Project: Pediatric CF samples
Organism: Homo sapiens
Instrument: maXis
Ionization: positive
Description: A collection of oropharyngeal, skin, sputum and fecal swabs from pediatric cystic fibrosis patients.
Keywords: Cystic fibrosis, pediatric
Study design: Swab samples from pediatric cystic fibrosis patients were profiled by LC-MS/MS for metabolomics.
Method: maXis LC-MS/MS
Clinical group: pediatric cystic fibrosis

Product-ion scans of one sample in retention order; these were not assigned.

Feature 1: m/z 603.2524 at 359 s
601.3558=6.0
413.2181=5.7
397.2227=4.8
371.1773=4.2
367.1413=5.1
366.1328=17.2
365.1847=4.0
365.1338=100.0
365.0887=4.7
362.0434=3.9
357.2483=4.0
337.1027=18.2
293.1716=4.2
289.0981=4.7
272.7958=3.9
262.1143=5.1
261.1089=34.3
259.0987=4.7
227.1252=17.7
217.0389=6.0
189.1108=4.1
156.0822=4.9

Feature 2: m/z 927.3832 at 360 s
927.3842=100.0
924.0262=13.0
923.0157=46.1
868.3712=17.5
867.3607=22.9
807.3584=10.3
689.2748=7.9
444.2796=9.3
443.2408=8.4
368.1636=8.9
366.2179=9.3
365.2269=9.6
337.1026=13.2
306.1920=13.7
261.1099=14.7
245.1662=9.3
237.1497=7.9
233.0756=17.6
187.1179=8.9
143.0681=7.9
137.0581=7.9
135.0824=8.3

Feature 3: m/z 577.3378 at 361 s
539.3272=7.0
397.2222=4.5
387.2408=14.7
369.2346=11.1
366.1417=8.3
365.1334=60.6
339.1136=6.0
338.1080=26.1
337.1049=100.0
267.1670=3.9
265.1403=4.7
261.1091=61.6
250.1914=3.3
245.1442=5.5
233.0773=10.3
228.1304=4.2
227.1265=18.1
189.1110=23.7
172.1027=5.0
171.1032=11.5
153.0893=3.4
125.0968=14.5

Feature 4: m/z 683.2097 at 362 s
369.0910=14.2
367.1460=3.0
366.1397=26.6
365.1330=31.2
339.1078=6.2
338.1078=29.3
337.2250=3.4
337.1039=100.0
218.0513=3.0
217.0456=27.9

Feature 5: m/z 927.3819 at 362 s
927.3829=100.0
925.0141=2.7
924.0091=4.3
923.0081=16.1
869.3649=4.6
868.3996=7.4
868.3502=6.7
867.3629=16.2
790.9980=2.6
673.2583=3.1
577.0323=2.8
553.3405=2.5
542.2734=4.6
537.2479=2.7
486.2552=2.5
421.2581=2.4
367.2195=2.9
337.2123=3.0
337.1035=3.2
329.1992=2.4
246.1784=2.5
80.0600=3.2

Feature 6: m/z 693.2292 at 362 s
509.2053=2.7
445.7322=2.1
418.2106=2.4
417.0924=3.0
381.1031=2.5
380.1262=3.5
379.1107=13.2
366.1432=2.0
365.1338=15.6
365.0917=2.1
363.1753=2.1
339.1082=2.7
338.1075=14.6
337.1665=2.8
337.1044=100.0
317.1701=2.3
279.1728=2.1
217.1642=2.1
105.0706=2.3
105.0331=2.1

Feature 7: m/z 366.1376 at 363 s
366.1362=13.0
306.9451=6.5
287.1050=10.1
259.1662=5.2
254.1252=6.0
253.0366=5.3
247.0802=5.4
238.1345=6.8
233.0958=6.8
203.1459=10.5
192.8875=6.7
181.0497=24.2
151.1121=6.6
150.0589=12.1
149.0580=100.0
134.9844=14.4
122.0220=5.9
115.0406=6.5
113.0954=6.8
106.0336=11.7
105.0338=74.9
98.9849=8.8

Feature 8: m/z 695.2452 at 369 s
383.1336=2.4
382.1322=26.4
381.1300=100.0
365.1317=2.5
341.1959=2.0
338.1108=5.2
337.1014=28.8
335.2263=2.8

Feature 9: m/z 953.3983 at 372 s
953.3943=100.0
894.4364=9.2
894.3824=8.8
811.2560=9.7
764.8328=8.1
684.7633=8.6
658.6353=8.4
595.2828=8.6
578.0228=7.8
572.7721=9.8
549.2799=8.4
530.9761=7.9
512.2761=10.8
485.3391=8.2
485.2995=7.9
483.6953=8.2
396.2245=7.9
391.2322=8.6
366.1355=11.0
365.1482=8.9
335.2285=7.8
143.0897=8.7

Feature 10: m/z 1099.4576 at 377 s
1099.4576=100.0
1092.8748=8.1
1040.4468=8.7
1006.1346=8.9
868.4787=6.5
861.1331=6.7
833.4913=5.7
778.3691=7.7
766.3292=6.5
764.6536=7.4
749.4309=9.7
702.1258=6.6
597.3033=6.6
542.9860=8.2
535.2120=7.5
480.2759=7.1
401.2246=7.9
361.1982=5.8
337.0987=24.8
275.1696=8.7
177.0866=6.1
107.0423=8.6

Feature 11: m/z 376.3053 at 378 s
340.2883=8.8
319.1517=8.3
248.9490=12.8
215.0362=9.9
208.9658=24.9
201.1541=9.0
179.0737=20.9
174.0966=7.6
163.0679=15.3
161.1141=9.0
150.0685=10.6
149.1237=8.1
149.0580=100.0
137.0219=14.4
123.1147=7.5
123.0861=7.9
121.0254=27.1
107.0383=10.2
106.0387=17.7
105.0575=12.5
105.0296=26.6
96.0208=7.3

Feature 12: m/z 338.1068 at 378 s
338.1089=66.3
313.2169=18.8
285.0662=20.9
251.0974=23.2
247.0889=23.9
232.1020=15.1
230.1642=22.0
225.0783=20.2
220.0206=26.4
218.0134=17.2
215.0210=28.2
205.1036=16.5
197.1347=14.9
179.0006=26.2
175.1466=14.0
152.0630=23.9
149.0589=100.0
131.0844=19.0
127.9709=15.4
111.0839=23.2
106.0357=39.0
83.0500=25.2

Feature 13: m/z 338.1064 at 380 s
338.1111=92.0
253.7650=17.1
238.9968=20.0
219.0039=18.4
211.0230=22.2
201.0061=29.1
197.0231=21.6
151.0645=43.2
150.0666=27.2
149.0599=46.9
135.1200=33.1
133.0669=22.7
109.0470=33.9
106.0372=48.0
105.0759=31.0
105.0324=100.0

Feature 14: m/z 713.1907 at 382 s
469.0482=2.4
421.0790=2.0
419.0868=5.0
418.0902=10.7
417.0862=58.6
411.0592=4.6
402.0552=3.3
401.0808=4.5
400.0806=14.4
399.0737=100.0
398.0684=2.4
389.0896=5.6
373.2209=2.7
371.0759=5.2
338.1085=3.1
337.1062=8.2
285.0627=2.4
215.0235=2.5
149.0579=6.7

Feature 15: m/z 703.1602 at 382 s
410.0479=5.7
409.0533=32.5
409.0119=2.2
408.0573=19.9
407.0558=100.0
391.0405=9.8
390.0504=6.7
389.1915=2.5
389.0454=25.9
385.0948=2.4
285.0681=2.7
267.0537=2.2
150.0650=2.0
149.0645=4.7

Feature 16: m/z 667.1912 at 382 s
392.2310=3.7
391.2352=11.0
374.2224=5.3
373.2234=31.7
356.1030=3.0
355.2113=6.1
355.0760=5.7
354.0797=18.0
353.0777=100.0
351.1942=2.1
351.1190=4.5
338.1073=3.2
337.1060=4.2

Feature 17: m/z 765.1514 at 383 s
473.0406=2.5
471.0427=8.8
470.0484=21.3
469.0472=100.0
453.0346=3.5
452.0351=6.9
451.0364=35.3
337.1025=10.2
149.0598=2.6

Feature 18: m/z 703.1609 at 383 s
427.0632=3.6
425.0597=3.2
410.0592=2.8
409.0543=33.4
408.0594=20.0
407.0564=100.0
393.2628=2.7
391.0423=9.4
390.0494=5.5
389.2633=2.5
389.0470=26.8
386.1040=2.0
385.0906=2.8
371.0766=3.7
286.0685=2.4
285.0630=4.9
267.0602=2.1
149.0591=9.6

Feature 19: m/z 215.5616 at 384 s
203.0527=4.9
202.0143=16.6
197.0119=75.8
184.0086=4.9
180.0008=4.8
179.0016=33.8
165.9988=4.8
160.9906=35.5
158.9955=6.2
147.9853=8.4
118.9793=4.1
117.0082=5.6
106.0381=6.1
105.0327=100.0
98.9723=5.0
95.0789=4.5
77.0395=6.5

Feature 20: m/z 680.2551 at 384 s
367.1433=4.4
366.1371=24.3
365.1348=100.0
338.1066=11.0
337.1033=56.3

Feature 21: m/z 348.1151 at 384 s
346.2446=6.0
331.1567=7.9
294.0356=6.2
246.9968=6.0
244.0007=5.5
237.1411=5.8
229.0803=6.6
226.0634=12.2
216.1154=5.9
199.0470=8.4
178.9847=7.4
167.0556=7.6
164.0966=5.1
163.0224=7.2
151.0649=8.4
150.0604=8.0
149.0594=100.0
134.0250=10.8
110.1093=7.5
107.0805=8.5
106.0386=8.5
105.0344=54.3

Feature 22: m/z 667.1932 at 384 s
665.4471=9.8
389.2250=2.1
388.2025=2.2
373.2291=10.7
369.1895=4.6
355.2925=3.6
355.0747=2.7
354.0793=6.1
353.2019=2.9
353.0760=48.7
351.1166=11.0
351.0828=2.5
338.1074=19.8
337.1042=100.0
187.1153=2.5

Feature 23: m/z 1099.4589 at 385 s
1099.4609=100.0
1039.4730=11.4
958.4326=6.5
926.9413=6.3
813.2385=6.2
804.1488=7.1
789.2531=7.6
788.1509=7.9
787.1376=10.1
683.1405=6.2
597.3215=6.6
499.7838=5.8
491.0274=50.7
475.1633=8.7
474.0269=7.6
473.0183=42.9
469.2324=5.9
381.0876=6.2
338.1087=6.9
337.1051=36.8
246.1480=5.7
181.1067=6.2

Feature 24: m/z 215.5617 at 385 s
205.0275=6.7
202.0152=34.7
201.9441=4.9
201.0390=4.7
199.0441=6.2
198.0101=5.1
197.9798=4.4
197.0107=82.1
184.0154=7.1
181.0387=5.8
181.0043=3.3
179.9662=5.9
179.0023=19.7
165.9809=5.2
164.9967=4.0
161.9964=4.2
160.9900=48.1
147.9805=6.3
145.0083=4.7
106.0368=11.0
105.0334=100.0

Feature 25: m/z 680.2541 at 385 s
367.1404=2.8
366.1367=17.1
365.1347=100.0
338.1077=7.4
337.1040=45.9
243.0969=2.4

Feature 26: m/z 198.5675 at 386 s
191.0444=13.7
183.0303=13.0
182.0334=21.3
181.0357=99.3
174.0213=10.4
164.0251=24.5
163.0229=11.4
145.0074=8.2
137.0426=11.7
122.1127=8.2
120.0360=13.0
113.0085=12.7
105.0341=100.0
101.0231=17.1

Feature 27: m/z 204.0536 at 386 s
202.0128=33.8
197.0138=83.0
183.9999=19.2
182.9716=18.4
179.9661=14.2
179.0019=32.6
165.9932=23.5
165.9686=12.2
160.9902=61.2
150.0273=11.6
147.0873=9.7
128.0639=14.5
111.0495=10.4
105.0332=100.0

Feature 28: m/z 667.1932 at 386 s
665.4461=13.4
525.1805=3.0
391.2355=4.5
373.2239=4.7
371.2092=2.8
355.0797=4.2
354.0833=5.6
353.0764=44.5
351.1118=2.6
351.0811=4.3
339.1084=4.6
338.1050=20.2
337.1029=100.0
149.0618=5.1

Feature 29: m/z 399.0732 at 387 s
372.0871=11.0
267.0630=10.0
265.0503=9.5
249.0379=9.3
234.0804=10.0
216.0747=16.9
216.0235=17.4
215.0202=84.7
211.1095=14.4
209.1134=26.8
205.0176=14.6
197.0103=50.6
179.0024=17.8
160.9881=17.7
159.1175=10.3
159.0303=10.8
149.0593=100.0
135.1203=19.2
125.0550=15.1
106.0260=12.6
105.0659=10.4
105.0354=69.8

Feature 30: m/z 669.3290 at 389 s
669.3323=18.2
393.2419=3.6
392.2409=7.0
391.2349=66.4
389.2160=5.1
375.2298=5.0
374.2284=8.9
373.2244=100.0
372.2130=3.3
371.2085=9.2
357.1824=10.4
356.2174=4.9
355.2135=33.1
355.1815=4.9
355.0789=6.2
353.1971=4.4
353.0778=35.4
352.1217=3.3
338.1009=7.1
337.2023=4.0
337.1013=17.0
149.0585=3.7

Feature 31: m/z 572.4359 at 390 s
499.1545=4.0
485.0845=3.6
399.0730=5.2
365.1323=18.6
351.0893=3.5
338.1074=17.2
337.2437=3.5
337.1032=100.0
337.0581=4.8
289.1765=3.7
275.7950=5.0
274.2468=3.5
263.0965=3.6
261.1090=78.5
259.0963=4.6
195.1167=4.2
177.1078=5.3
171.0994=4.2
149.0599=19.3
127.0780=3.5
89.0557=3.5
87.0455=6.8

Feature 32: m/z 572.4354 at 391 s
511.3238=2.7
471.2623=2.5
408.2362=2.4
399.2356=2.6
384.7417=2.7
374.3458=2.9
365.1342=8.0
345.2361=2.7
338.1088=10.1
337.1042=100.0
317.2050=2.4
313.2719=3.4
301.0954=2.4
262.1088=3.6
261.1095=23.5
259.0929=5.4
239.0900=3.9
155.0070=2.7
149.0622=5.0
133.0889=6.0
105.0332=2.9
80.0552=2.9

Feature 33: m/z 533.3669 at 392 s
533.3735=100.0
531.3655=34.9
415.2573=6.6
399.0711=6.5
393.2389=6.5
356.1157=5.8
347.1154=7.5
285.1073=6.8
279.1542=5.7
253.1336=5.8
242.1598=6.4
240.1804=5.8
214.0692=7.8
206.0467=7.5
181.0867=5.9
173.1243=6.7
173.0983=6.9
149.0626=6.0
147.0822=12.5
135.0811=6.4
91.0584=6.3
81.0700=7.3

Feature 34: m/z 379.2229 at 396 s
375.1129=4.3
323.2368=4.4
282.1226=4.1
276.0218=4.0
270.1247=5.5
270.0688=5.0
253.0545=4.2
249.0596=8.6
243.1038=4.2
235.0501=4.2
213.0325=4.9
193.0250=11.8
187.0986=4.2
185.0523=4.2
175.0158=100.0
165.0285=6.6
160.9728=4.2
147.0208=9.3
144.0926=4.6
136.0960=4.8
133.0304=4.8
105.0334=12.1

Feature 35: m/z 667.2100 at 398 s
353.1429=2.3
353.1175=2.9
353.0897=2.1
352.1232=14.9
351.1197=92.9
339.1031=2.2
338.1055=19.0
337.1034=100.0
233.0757=2.1

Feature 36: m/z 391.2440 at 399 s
389.2616=7.7
389.1848=15.5
355.1111=8.4
354.1708=7.2
313.1635=7.0
312.1900=6.7
290.1198=6.8
251.0925=10.9
239.0946=6.9
230.9477=6.4
196.0640=7.0
183.0466=6.4
178.9919=7.0
164.0889=10.4
163.0725=7.1
157.1002=6.4
150.9582=7.6
149.0547=6.4
121.0209=6.9
106.0373=8.9
105.0354=100.0
105.0038=10.2

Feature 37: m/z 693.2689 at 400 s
690.2629=2.7
381.1127=2.9
367.1288=2.7
366.1394=17.3
365.1356=100.0
353.1213=3.8
352.1256=18.5
351.1207=73.6
347.2025=2.6
337.1071=5.9
291.2239=2.4
221.1366=2.5
183.0959=3.7
177.1084=4.5
163.1097=2.4
147.1135=2.0
147.0788=2.9
133.0869=2.8
89.0603=2.4

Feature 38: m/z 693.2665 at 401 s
381.1863=2.3
367.1387=4.0
367.0914=2.3
366.1371=26.7
365.1343=100.0
353.1309=3.4
352.1235=18.1
351.1200=70.4
337.1015=5.3
177.1126=2.4

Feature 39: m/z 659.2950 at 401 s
365.1370=3.0
351.1164=4.6
346.1840=12.5
345.1785=100.0
338.1054=4.9
337.1034=14.9
335.1229=2.0
329.1333=2.4
289.1165=6.1
163.0742=5.2
149.0595=18.7

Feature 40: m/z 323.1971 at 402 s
211.0683=2.2
209.1147=2.1
200.0883=2.4
190.0821=2.0
155.0085=4.1
136.9995=100.0
120.0638=2.1
116.9914=2.4
109.0271=3.0
109.0057=30.7
108.9773=3.2
98.9843=10.7
79.0560=2.5

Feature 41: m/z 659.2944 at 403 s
500.7476=2.2
443.3491=2.3
365.1366=3.6
351.1166=13.0
347.2504=2.7
347.1859=4.7
346.1832=11.5
345.1779=100.0
344.8223=2.3
343.2173=2.5
337.1017=14.6
336.1914=2.3
335.1256=2.3
331.1809=3.0
315.1252=3.1
289.1141=6.0
177.1142=5.0
163.0738=11.8
153.0989=2.3
150.0632=4.4
149.0597=8.6
133.0835=2.9

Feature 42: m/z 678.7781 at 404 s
451.2401=2.5
367.1373=3.1
366.1395=18.9
365.1346=100.0
352.1270=2.4
351.1211=8.5
338.1082=7.0
337.1036=50.9
327.1995=2.4
317.2432=3.2
291.2322=7.4
283.1740=2.7
247.2016=2.8
221.1352=2.3
177.1112=11.4
175.0966=4.8
165.0854=2.0
133.0854=18.5
89.0606=3.7

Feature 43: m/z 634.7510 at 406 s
495.2612=13.0
451.2287=12.7
365.1340=8.4
337.1011=16.8
320.2299=8.3
319.2223=28.7
292.2331=10.3
291.2295=41.3
283.1735=15.2
265.1638=10.9
247.2044=29.5
221.1358=27.1
210.1163=10.2
209.1183=11.6
177.1128=48.4
175.0950=16.1
165.0923=17.2
133.0858=100.0
131.0681=8.9
121.0668=16.6
117.0902=14.5
89.0618=18.8

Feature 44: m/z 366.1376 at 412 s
366.1378=93.9
313.1002=18.5
283.1212=13.9
277.0736=16.3
246.1014=15.4
234.1836=14.6
231.1360=14.3
224.1209=22.6
215.0262=15.2
211.9808=16.7
199.0458=15.9
165.0885=17.2
164.0774=13.0
106.0373=32.6
105.0345=100.0
95.0869=18.9
92.0552=23.7

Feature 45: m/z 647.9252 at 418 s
614.8599=7.4
614.3557=17.9
365.1273=7.7
338.1059=8.7
337.1036=100.0
327.1964=8.4
292.2331=10.3
291.2309=44.1
289.2487=7.3
283.1715=8.2
273.2232=8.3
247.2043=33.8
221.1355=17.3
219.1193=10.9
177.1114=50.7
175.0949=10.2
165.0922=21.9
149.0603=10.7
147.0807=8.7
133.0860=65.6
121.0629=9.6
89.0604=14.0

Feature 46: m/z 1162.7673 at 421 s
1162.7654=100.0
1146.7651=5.5
1145.7477=6.3
661.3856=4.1
617.3883=4.9
595.2638=4.2
591.3553=4.7
512.3610=4.1
365.1438=7.5
353.2093=4.5
335.2549=10.2
317.2469=4.8
305.1957=5.1
291.2253=6.1
283.1801=4.1
247.2021=5.9
221.1385=8.2
177.1099=26.7
175.0926=8.1
134.0883=6.2
133.0876=18.9
131.0653=9.4

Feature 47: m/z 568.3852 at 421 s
495.2543=10.3
451.2291=13.2
335.2546=7.5
292.2348=14.1
291.2318=56.7
283.1738=10.8
247.2041=41.2
221.1369=23.5
209.1158=18.5
193.0856=22.6
188.1007=10.1
177.1115=39.2
175.0956=8.9
165.0903=24.1
150.0634=10.1
149.0594=100.0
147.0801=14.0
134.0885=7.5
133.0853=92.9
131.0715=10.9
121.0647=15.6
89.0607=9.4

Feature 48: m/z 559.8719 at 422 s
401.2234=12.6
386.1053=22.1
292.2286=11.6
291.2300=61.0
283.1796=12.6
261.2180=11.3
253.1409=13.5
247.2053=36.9
221.1394=26.1
191.1036=14.1
177.1136=81.9
175.0978=14.4
165.0898=31.1
163.1188=11.0
163.0723=31.9
149.0922=16.0
145.1015=11.3
133.0866=100.0
131.0714=11.3
122.0703=14.0
121.0640=49.8
105.0326=14.2

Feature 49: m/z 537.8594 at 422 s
525.1401=15.5
521.1467=14.9
519.1197=14.6
507.1274=34.6
505.1396=37.4
504.1382=29.3
503.1375=25.2
366.1201=17.3
365.1279=39.3
364.1225=100.0
363.1290=73.0
362.1274=25.9
303.1035=17.4
291.2310=26.9
247.2047=35.3
177.1104=22.4
165.0902=24.3
164.0788=25.8
163.0735=82.5
133.0861=30.3
121.0639=17.1
105.0336=37.8

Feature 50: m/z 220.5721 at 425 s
216.0232=12.0
215.0217=100.0
211.0278=3.2
203.0571=3.2
202.0171=9.1
199.0432=3.2
198.0083=3.5
197.0096=38.1
185.0135=4.0
184.0040=13.1
182.9754=5.8
179.0017=28.4
160.9884=21.0
160.9120=3.6
147.9812=6.4
112.9904=3.9
106.0372=3.5
105.0337=52.6
105.0113=3.0
101.0242=3.9
93.0016=4.1
77.0407=5.2

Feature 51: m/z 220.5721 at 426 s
219.0164=6.2
216.0229=7.8
215.0214=56.5
212.9769=5.3
206.0086=4.6
202.0110=4.8
200.0819=3.6
197.0097=19.0
179.9911=4.1
179.0017=19.6
176.0913=5.3
165.0709=4.2
161.9918=3.8
160.9916=12.4
160.0937=3.7
137.0188=4.7
135.0959=4.4
106.0380=6.6
105.0333=100.0
101.0290=6.6
77.0528=4.0
77.0378=4.4

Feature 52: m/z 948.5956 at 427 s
948.5966=100.0
944.8890=3.5
944.6373=11.3
827.1300=4.0
675.7940=3.5
652.3223=4.3
651.3544=3.7
605.0237=5.5
603.2716=3.5
556.7307=4.5
523.2028=4.0
427.3569=5.5
417.1610=3.5
393.3305=4.8
365.1361=33.8
336.2573=4.1
251.8166=6.0
208.1084=3.7
175.1333=4.7
163.0764=13.0
135.0875=4.4
133.0900=5.0

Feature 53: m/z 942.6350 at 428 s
942.6410=100.0
926.6061=13.1
925.6118=27.3
600.0140=11.6
599.0140=14.5
527.1181=9.5
365.1359=31.2
335.2558=13.9
327.1972=15.8
292.2365=11.9
291.2286=21.6
273.2151=21.9
263.1501=14.0
248.2155=12.4
247.2081=18.2
247.1354=9.7
221.1355=12.0
211.1316=9.7
177.1106=29.2
175.0963=16.7
133.0869=32.2
131.0723=10.2

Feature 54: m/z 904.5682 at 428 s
904.5676=100.0
902.5654=4.7
869.4249=4.3
852.3944=6.3
791.3363=4.4
718.3268=4.2
691.3441=4.7
673.3359=6.3
602.6454=4.7
602.2540=5.5
573.2598=5.2
564.2955=6.0
553.9203=4.7
513.2943=6.1
479.6933=4.1
366.1349=6.4
365.1363=12.3
292.2346=6.5
248.2105=5.8
178.1193=4.1
142.0878=4.4
117.1013=7.7

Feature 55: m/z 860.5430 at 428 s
860.5421=100.0
858.9867=2.4
857.5594=2.9
856.5948=7.2
626.3294=3.2
520.3929=2.5
518.4040=2.6
517.4022=2.5
517.2792=3.6
365.2265=2.5
365.1309=5.1
297.2310=2.6
292.2344=4.0
292.0844=2.4
291.1509=2.6
223.1297=2.4
222.8706=2.5
221.1407=3.0
177.1100=2.5
176.8128=2.5
111.0410=2.7
89.0620=5.3

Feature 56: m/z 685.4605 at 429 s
683.4346=53.6
679.4246=27.1
676.9369=14.5
371.2333=16.0
366.1427=26.2
365.1349=51.9
362.1276=45.0
347.2607=14.5
344.3127=19.3
343.2193=28.4
341.2629=25.4
305.2421=66.8
287.2365=16.3
283.1691=18.5
265.1674=14.7
261.2213=47.9
221.1412=34.6
177.1122=53.5
163.0752=35.2
147.0772=20.2
133.0856=100.0
89.0603=30.2

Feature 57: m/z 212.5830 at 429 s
201.0418=53.7
200.0452=20.1
199.0469=100.0
197.0127=9.1
186.0406=6.4
183.0296=8.5
181.0367=13.8
173.0228=7.3
169.0180=7.0
167.9959=10.0
165.0292=8.8
164.0248=7.6
163.0244=7.8
160.9927=14.3
159.0697=6.3
149.0588=11.9
119.0362=5.9
105.0718=7.7
105.0327=91.8
93.0663=8.0
77.0747=11.6
77.0409=6.3

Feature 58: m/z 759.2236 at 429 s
757.4603=6.9
756.9550=33.6
756.4495=20.3
463.0862=12.1
437.0850=34.5
436.0916=25.2
435.0857=100.0
419.2392=7.3
419.0704=12.1
417.2132=12.3
417.0782=35.7
415.2198=6.6
413.1346=10.9
412.1357=8.9
400.1133=8.7
399.1112=20.0
381.1158=7.7
365.1423=8.6
313.0530=7.8
241.2154=11.1
184.0716=7.7
163.0765=12.8

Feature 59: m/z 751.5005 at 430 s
751.5117=100.0
749.5018=44.3
749.4464=17.9
748.5673=10.8
747.5635=17.9
742.9728=11.3
587.4349=8.1
573.3385=8.0
497.0788=8.9
413.1304=15.5
412.1270=12.5
411.1314=65.9
409.2070=9.0
409.1596=28.8
365.1364=36.2
305.2430=13.5
291.2304=15.8
247.1988=13.7
211.1328=8.4
177.1105=17.8
133.0848=36.8
89.0608=10.9

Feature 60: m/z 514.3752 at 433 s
504.1299=16.0
503.1495=28.8
495.3936=16.4
406.2475=12.1
400.1204=11.5
363.1277=11.4
362.1275=48.5
327.1985=14.2
301.1025=17.4
283.1750=22.4
271.2562=11.5
221.1395=19.6
219.1225=14.7
188.1019=21.8
177.1110=85.4
173.0773=16.6
166.0904=13.2
163.0729=55.6
134.0887=13.4
133.0850=100.0
105.0325=21.7
89.0597=25.9

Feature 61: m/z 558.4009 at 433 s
556.4427=46.4
543.4943=16.6
541.3368=19.1
540.4225=21.1
539.4082=32.5
525.4633=20.1
419.4071=17.0
384.2472=24.0
371.2244=17.1
337.1952=17.8
289.1589=31.7
283.1737=24.7
265.1650=18.8
221.1386=26.6
195.1288=28.6
178.1155=17.2
177.1136=40.3
163.0728=68.3
149.0598=25.3
134.0875=17.5
133.0867=100.0
131.0694=21.0

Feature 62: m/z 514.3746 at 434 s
496.3920=8.6
495.3947=12.6
481.2550=12.3
419.2325=9.4
397.2532=9.9
362.1280=22.0
331.1657=8.4
327.1998=16.5
283.1753=23.1
257.2484=7.6
227.1307=8.0
221.1384=17.0
183.2099=13.8
177.1116=34.6
161.1154=17.8
155.0967=9.3
134.0896=15.4
133.0854=100.0
131.0681=12.1
107.0683=10.5
105.0342=12.6
89.0607=28.3

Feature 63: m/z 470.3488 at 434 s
453.8141=10.3
412.1364=8.5
411.3514=9.4
411.1268=12.1
395.1879=10.4
333.1914=10.4
325.1272=11.7
288.1231=8.7
285.0987=10.4
283.1091=8.8
279.1639=9.2
265.1716=15.8
223.1528=10.4
221.1375=14.6
218.1293=12.6
177.1107=83.3
175.0950=10.7
168.1065=8.7
134.0894=10.2
133.0856=100.0
111.1151=12.4
89.0611=21.9
